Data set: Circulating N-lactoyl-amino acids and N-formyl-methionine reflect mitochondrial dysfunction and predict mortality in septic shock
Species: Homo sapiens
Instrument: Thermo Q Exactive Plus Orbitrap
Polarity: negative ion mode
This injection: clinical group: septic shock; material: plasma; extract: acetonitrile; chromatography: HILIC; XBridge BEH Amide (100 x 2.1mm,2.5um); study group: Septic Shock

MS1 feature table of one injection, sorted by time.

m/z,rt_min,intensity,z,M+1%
165.042,3.73,1.2e5,-,-
110.025,3.73,1.2e5,-,-
157.062,3.73,1.1e5,-,-
171.103,3.73,1.1e5,-,-
157.050,3.73,1.0e5,-,-
349.044,3.73,9.9e4,-,-
133.061,3.73,8.9e4,-,-
185.082,3.73,7.1e4,-,-
199.097,3.73,7.0e4,-,-
136.863,3.73,7.0e4,-,-
170.046,3.73,6.6e4,-,-
327.072,3.73,6.4e4,-,-
138.056,3.73,6.2e4,-,-
195.033,3.75,9.2e5,-,-
159.030,3.75,8.4e5,-,-
158.046,3.75,7.8e5,-,-
90.019,3.75,7.8e5,-,-
144.030,3.75,7.3e5,-,-
129.056,3.75,6.8e5,-,-
115.040,3.75,6.8e5,-,-
253.083,3.75,5.6e5,-,-
93.997,3.75,5.3e5,-,-
234.080,3.75,4.3e5,-,-
180.034,3.75,3.9e5,-,-
283.264,3.75,3.9e5,1,24
281.248,3.75,3.1e5,-,-
275.023,3.75,3.1e5,-,-
111.045,3.75,3.0e5,-,-
189.004,3.75,2.9e5,-,-
112.040,3.75,2.2e5,-,-
115.004,3.75,1.9e5,-,-
338.026,3.75,1.4e5,-,-
157.087,3.75,1.3e5,-,-
231.992,3.75,1.3e5,-,-
260.096,3.75,1.2e5,-,-
88.041,3.75,1.2e5,-,-
90.011,3.75,1.1e5,-,-
155.046,3.75,9.7e4,-,-
171.066,3.75,9.0e4,-,-
110.036,3.75,8.2e4,-,-
153.019,3.75,7.4e4,-,-
220.887,3.75,7.4e4,-,-
253.218,3.75,7.1e4,-,-
141.030,3.75,5.4e4,-,-
297.243,3.75,5.1e4,-,-
227.202,3.75,4.9e4,-,-
128.046,3.77,5.9e5,-,-
525.270,3.77,5.6e5,1,30
330.919,3.77,5.1e5,1,22
305.055,3.77,5.1e5,1,15
74.025,3.77,4.6e5,-,-
498.063,3.77,3.8e5,-,-
187.061,3.77,3.8e5,-,-
322.093,3.77,3.4e5,-,-
222.044,3.77,2.6e5,-,-
479.229,3.77,2.3e5,-,-
262.014,3.77,2.0e5,-,-
329.923,3.77,1.3e5,-,-
287.123,3.77,1.2e5,-,-
369.083,3.77,1.2e5,-,-
190.018,3.77,9.6e4,-,-
122.025,3.77,9.2e4,-,-
134.865,3.77,8.8e4,-,-
314.905,3.77,8.6e4,-,-
303.011,3.77,8.6e4,-,-
140.035,3.77,5.6e4,-,-
100.004,3.79,9.6e5,-,-
230.022,3.79,8.1e5,-,-
500.278,3.79,5.0e5,1,31
287.090,3.79,3.5e5,-,-
232.019,3.79,2.5e5,-,-
312.908,3.79,2.1e5,-,-
243.160,3.79,1.4e5,-,-
92.975,3.79,1.3e5,-,-
164.023,3.79,1.3e5,-,-
325.165,3.79,1.1e5,-,-
168.041,3.79,9.7e4,-,-
383.129,3.79,6.3e4,-,-
136.040,3.79,5.7e4,-,-
224.028,3.81,8.1e5,-,-
137.024,3.81,6.3e5,-,-
232.976,3.81,5.9e5,-,-
93.035,3.81,5.4e5,-,-
557.060,3.81,5.0e5,1,24
267.044,3.81,4.7e5,-,-
207.014,3.81,3.6e5,-,-
236.103,3.81,2.9e5,-,-
113.024,3.81,2.6e5,-,-
233.084,3.81,2.5e5,-,-
163.007,3.81,2.1e5,-,-
381.132,3.81,2.0e5,-,-
130.087,3.81,1.8e5,-,-
137.987,3.81,1.8e5,-,-
259.013,3.81,1.6e5,-,-
226.024,3.81,1.5e5,-,-
333.022,3.81,1.5e5,-,-
163.061,3.81,1.2e5,-,-
289.087,3.81,1.2e5,-,-
143.131,3.81,1.1e5,-,-
223.055,3.81,1.0e5,-,-
184.947,3.81,9.7e4,-,-
327.162,3.81,9.5e4,-,-
206.017,3.81,8.8e4,-,-
283.069,3.81,8.7e4,-,-
97.030,3.81,5.4e4,-,-
300.018,3.83,8.4e5,-,-
210.932,3.83,4.7e5,-,-
329.088,3.83,3.1e5,-,-
182.950,3.83,2.9e5,-,-
539.250,3.83,2.4e5,-,-
251.094,3.83,2.3e5,-,-
202.072,3.83,2.1e5,-,-
495.224,3.83,1.9e5,-,-
242.044,3.83,1.9e5,-,-
355.068,3.83,1.6e5,-,-
177.040,3.83,1.6e5,-,-
209.934,3.83,1.3e5,-,-
168.832,3.83,1.2e5,-,-
144.012,3.83,1.1e5,-,-
197.045,3.83,8.4e4,-,-
173.093,3.83,7.8e4,-,-
123.902,3.83,7.2e4,-,-
303.021,3.83,7.0e4,-,-
236.077,3.83,6.4e4,-,-
113.036,3.83,5.3e4,-,-
253.093,3.85,8.0e5,1,8
194.906,3.85,7.6e5,-,-
162.842,3.85,7.3e5,-,-
164.840,3.85,6.9e5,-,-
181.072,3.85,5.6e5,-,-
315.042,3.85,5.5e5,1,10
262.039,3.85,5.3e5,-,-
193.035,3.85,4.5e5,-,-
220.971,3.85,4.3e5,-,-
597.364,3.85,4.3e5,-,-
160.935,3.85,4.2e5,-,-
121.051,3.85,4.0e5,-,-
229.119,3.85,3.9e5,-,-
115.015,3.85,2.6e5,-,-
166.835,3.85,2.6e5,-,-
175.025,3.85,2.4e5,-,-
343.995,3.85,2.1e5,-,-
509.275,3.85,2.1e5,-,-
100.023,3.85,1.9e5,-,-
222.968,3.85,1.8e5,-,-
272.104,3.85,1.8e5,-,-
193.072,3.85,1.5e5,-,-
371.105,3.85,1.4e5,-,-
144.103,3.85,1.3e5,-,-
169.834,3.85,1.3e5,-,-
214.997,3.85,1.1e5,-,-
195.906,3.85,1.1e5,-,-
319.045,3.85,9.7e4,-,-
248.064,3.85,8.6e4,-,-
319.998,3.85,8.1e4,-,-
161.842,3.85,7.8e4,-,-
183.016,3.85,7.5e4,-,-
273.092,3.85,7.0e4,-,-
156.043,3.85,7.0e4,-,-
87.020,3.85,6.0e4,-,-
442.142,3.85,5.6e4,-,-
94.929,3.85,5.4e4,-,-
94.922,3.85,5.2e4,-,-
111.009,3.85,4.9e4,-,-
96.970,3.87,1.0e6,-,-
116.929,3.87,9.5e5,-,-
135.895,3.87,9.2e5,-,-
152.884,3.87,8.1e5,-,-
298.042,3.87,8.1e5,-,-
150.887,3.87,8.0e5,-,-
201.027,3.87,5.3e5,-,-
157.027,3.87,4.7e5,-,-
213.017,3.87,4.5e5,-,-
167.035,3.87,4.2e5,-,-
132.900,3.87,3.8e5,-,-
98.967,3.87,3.3e5,-,-
158.021,3.87,3.3e5,-,-
231.028,3.87,3.2e5,-,-
267.124,3.87,3.1e5,-,-
154.881,3.87,2.7e5,-,-
137.892,3.87,2.6e5,-,-
212.839,3.87,2.5e5,-,-
276.978,3.87,2.4e5,-,-
219.037,3.87,2.3e5,-,-
253.145,3.87,2.2e5,-,-
307.119,3.87,2.2e5,-,-
147.047,3.87,2.2e5,-,-
199.805,3.87,1.9e5,-,-
159.024,3.87,1.7e5,-,-
294.993,3.87,1.7e5,-,-
263.051,3.87,1.4e5,-,-
267.073,3.87,1.4e5,-,-
525.059,3.87,1.3e5,-,-
235.068,3.87,1.3e5,-,-
261.001,3.87,1.1e5,-,-
162.023,3.87,1.1e5,-,-
278.975,3.87,1.1e5,-,-
117.929,3.87,1.1e5,-,-
226.816,3.87,1.1e5,-,-
186.077,3.87,1.1e5,-,-
153.869,3.87,9.5e4,-,-
159.845,3.87,9.1e4,-,-
233.025,3.87,8.8e4,-,-
200.986,3.87,8.5e4,-,-
275.036,3.87,8.3e4,-,-
224.819,3.87,7.9e4,-,-
128.999,3.87,7.8e4,-,-
221.034,3.87,7.6e4,-,-
168.858,3.87,7.5e4,-,-
138.890,3.87,6.9e4,-,-
201.007,3.87,6.9e4,-,-
155.866,3.87,6.6e4,-,-
277.096,3.87,6.5e4,-,-
173.057,3.87,6.2e4,-,-
303.050,3.87,6.2e4,-,-
275.982,3.87,6.0e4,-,-
398.104,3.87,5.2e4,-,-
114.934,3.87,4.3e4,-,-
210.842,3.89,5.2e5,-,-
308.078,3.89,3.9e5,-,-
84.951,3.89,3.8e5,-,-
197.808,3.89,3.3e5,-,-
225.113,3.89,3.0e5,-,-
195.811,3.89,2.4e5,-,-
173.004,3.89,2.0e5,-,-
286.772,3.89,1.6e5,-,-
249.061,3.89,1.6e5,-,-
399.166,3.89,1.2e5,-,-
293.176,3.89,1.2e5,-,-
130.957,3.89,1.2e5,-,-
175.001,3.89,9.5e4,-,-
569.250,3.89,5.7e4,-,-
132.954,3.89,5.3e4,-,-
460.648,3.89,5.0e4,-,-
402.689,3.89,4.9e4,-,-
127.040,3.89,4.6e4,-,-
268.801,3.91,7.8e5,-,-
270.798,3.91,5.1e5,-,-
266.804,3.91,4.6e5,-,-
229.144,3.91,4.1e5,-,-
208.845,3.91,3.8e5,-,-
251.129,3.91,3.7e5,-,-
241.145,3.91,2.8e5,-,-
284.775,3.91,2.4e5,-,-
326.760,3.91,2.2e5,-,-
173.045,3.91,1.8e5,-,-
328.757,3.91,1.8e5,-,-
233.103,3.91,1.5e5,-,-
282.778,3.91,1.5e5,-,-
189.040,3.91,1.5e5,-,-
272.795,3.91,1.4e5,-,-
167.837,3.91,1.2e5,-,-
269.051,3.91,1.0e5,-,-
324.762,3.91,1.0e5,-,-
384.718,3.91,1.0e5,-,-
386.715,3.91,9.5e4,-,-
344.730,3.91,7.6e4,-,-
166.861,3.91,7.4e4,-,-
330.754,3.91,7.1e4,-,-
171.832,3.91,6.6e4,-,-
214.836,3.91,5.7e4,-,-
388.713,3.91,5.3e4,-,-
161.082,3.91,4.8e4,-,-
400.692,3.91,4.7e4,-,-
295.120,3.91,4.2e4,-,-
340.736,3.91,4.2e4,-,-
325.081,3.93,6.1e5,-,-
261.089,3.93,2.5e5,-,-
91.030,3.93,2.5e5,-,-
327.078,3.93,1.8e5,-,-
401.182,3.93,1.1e5,-,-
170.057,3.93,6.3e4,-,-
327.066,3.93,5.1e4,-,-
289.104,3.93,3.8e4,-,-
211.047,3.95,4.2e5,-,-
160.061,3.95,3.6e5,-,-
184.061,3.95,1.5e5,-,-
236.953,3.95,4.4e4,-,-
99.045,3.98,9.8e5,-,-
326.089,3.98,2.9e5,-,-
140.913,3.98,9.2e4,-,-
127.001,3.98,8.8e4,-,-
132.921,3.98,7.3e4,-,-
142.910,3.98,6.1e4,-,-
228.028,3.98,4.4e4,-,-
232.976,4.00,7.2e5,-,-
131.071,4.00,4.5e5,-,-
175.098,4.00,2.2e5,-,-
74.962,4.00,9.5e4,-,-
118.969,4.00,7.4e4,-,-
134.918,4.00,4.8e4,-,-
167.932,4.00,4.7e4,-,-
76.959,4.00,3.8e4,-,-
119.947,4.02,2.5e5,-,-
273.107,4.02,1.2e5,-,-
121.944,4.02,9.2e4,-,-
146.966,4.02,7.5e4,-,-
106.041,4.02,6.9e4,-,-
181.009,4.02,5.6e4,-,-
250.981,4.02,5.4e4,-,-
172.958,4.02,5.1e4,-,-
343.140,4.02,4.1e4,-,-
156.966,4.02,3.9e4,-,-
261.007,4.04,2.6e5,-,-
378.956,4.04,1.2e5,-,-
282.989,4.04,1.0e5,-,-
376.958,4.04,1.0e5,-,-
221.067,4.04,5.4e4,-,-
301.069,4.04,4.5e4,-,-
539.250,4.06,9.4e5,1,29
121.029,4.06,7.1e5,-,-
319.000,4.06,3.5e5,-,-
227.104,4.06,3.4e5,-,-
116.050,4.06,3.3e5,-,-
239.059,4.06,3.2e5,-,-
487.113,4.06,3.0e5,-,-
443.156,4.06,3.0e5,-,-
91.028,4.06,2.4e5,-,-
320.997,4.06,2.1e5,-,-
407.172,4.06,2.1e5,-,-
259.013,4.06,1.8e5,-,-
204.080,4.06,1.4e5,-,-
308.078,4.06,9.7e4,-,-
171.066,4.06,7.3e4,-,-
153.030,4.06,6.0e4,-,-
129.019,4.08,9.2e5,-,-
541.265,4.08,6.8e5,-,-
429.154,4.08,4.1e5,-,-
285.086,4.08,3.9e5,-,-
367.105,4.08,3.9e5,-,-
277.015,4.08,3.8e5,-,-
283.030,4.08,2.6e5,-,-
370.998,4.08,2.0e5,-,-
199.048,4.08,1.3e5,-,-
303.012,4.08,1.3e5,-,-
182.027,4.08,9.1e4,-,-
142.066,4.08,8.8e4,-,-
92.030,4.10,9.6e5,-,-
367.151,4.10,6.5e5,-,-
351.110,4.10,5.2e5,-,-
295.984,4.10,5.1e5,-,-
276.077,4.10,4.2e5,-,-
314.994,4.10,3.9e5,-,-
279.087,4.10,3.0e5,-,-
270.975,4.10,2.3e5,-,-
291.996,4.10,2.3e5,-,-
148.991,4.10,2.0e5,-,-
226.057,4.10,1.7e5,-,-
114.024,4.10,1.4e5,-,-
235.045,4.10,1.4e5,-,-
350.114,4.10,1.4e5,-,-
115.921,4.10,1.2e5,-,-
71.014,4.12,9.6e5,-,-
196.047,4.12,9.6e5,-,-
185.076,4.12,8.2e5,-,-
227.032,4.12,7.6e5,-,-
93.039,4.12,6.7e5,-,-
343.067,4.12,5.8e5,-,-
74.024,4.12,4.8e5,-,-
335.115,4.12,4.6e5,-,-
424.151,4.12,4.6e5,-,-
356.070,4.12,3.7e5,-,-
344.135,4.12,3.7e5,-,-
89.484,4.12,3.2e5,-,-
88.568,4.12,3.2e5,-,-
390.144,4.12,3.0e5,-,-
269.088,4.12,2.9e5,-,-
92.518,4.12,2.8e5,-,-
359.080,4.12,2.8e5,-,-
272.098,4.12,2.6e5,-,-
209.067,4.12,1.9e5,-,-
276.085,4.12,1.9e5,-,-
195.066,4.12,1.6e5,-,-
327.129,4.12,1.5e5,-,-
399.114,4.12,1.4e5,-,-
117.034,4.12,1.2e5,-,-
220.022,4.12,1.2e5,-,-
207.077,4.14,8.8e5,1,11
246.075,4.14,8.6e5,-,-
207.058,4.14,7.9e5,-,-
222.030,4.14,6.8e5,-,-
174.037,4.14,6.4e5,-,-
118.031,4.14,3.8e5,-,-
204.030,4.14,3.6e5,-,-
176.002,4.14,3.2e5,-,-
224.027,4.14,2.9e5,-,-
427.160,4.14,2.7e5,-,-
89.485,4.14,2.6e5,-,-
351.133,4.14,2.5e5,-,-
309.086,4.14,2.4e5,-,-
262.986,4.14,2.3e5,-,-
91.555,4.14,2.3e5,-,-
146.983,4.14,2.1e5,-,-
273.075,4.14,2.0e5,-,-
364.128,4.14,2.0e5,-,-
144.045,4.14,1.7e5,-,-
146.061,4.14,1.5e5,-,-
265.036,4.14,1.5e5,-,-
304.033,4.14,1.1e5,-,-
202.068,4.16,4.5e5,-,-
